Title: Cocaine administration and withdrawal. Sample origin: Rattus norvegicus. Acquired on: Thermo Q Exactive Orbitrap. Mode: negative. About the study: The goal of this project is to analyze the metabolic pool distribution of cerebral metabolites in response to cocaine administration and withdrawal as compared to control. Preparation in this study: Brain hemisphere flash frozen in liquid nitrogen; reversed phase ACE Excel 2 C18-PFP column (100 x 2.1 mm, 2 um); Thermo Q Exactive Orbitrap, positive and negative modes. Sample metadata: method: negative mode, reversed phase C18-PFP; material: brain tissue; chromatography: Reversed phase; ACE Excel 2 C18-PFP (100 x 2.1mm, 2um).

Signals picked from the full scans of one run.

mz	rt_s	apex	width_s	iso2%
654.5	322	4.1e4	1	-
303.3	323	2.7e7	2	3
481.3	323	1.6e6	2	4
582.0	323	1.1e6	1	-
607.8	323	5.2e5	2	-
339.2	323	4.9e5	2	-
521.3	323	1.4e5	2	-
348.9	323	1.4e5	2	-
859.5	323	6.2e4	3	-
855.5	323	5.9e4	5	-
611.1	323	5.0e4	2	-
663.4	323	4.9e4	2	-
377.1	323	4.7e4	2	-
532.5	323	4.4e4	2	-
279.3	323	5.9e7	2	2
558.9	323	5.0e6	2	-
582.8	323	2.4e6	2	10
558.0	323	7.7e5	2	-
607.1	323	5.6e5	2	-
324.9	323	4.7e5	2	-
857.6	323	7.3e4	7	-
808.6	323	6.9e4	2	-
635.0	323	5.8e4	2	-
612.3	323	5.1e4	3	-
363.1	323	4.9e4	2	-
714.4	323	4.5e4	2	-
638.4	324	1.4e5	2	-
876.3	324	1.1e5	6	-
621.1	324	6.2e4	2	15
562.1	324	6.2e4	2	-
810.6	324	6.1e4	2	-
570.6	324	5.7e4	2	-
291.3	324	1.5e5	2	-
548.0	324	7.7e4	2	-
571.5	324	6.6e4	2	-
267.3	324	5.8e6	1	3
608.9	324	2.8e5	2	-
659.3	324	2.4e5	2	-
847.6	324	5.9e4	4	-
300.6	324	4.1e4	2	-
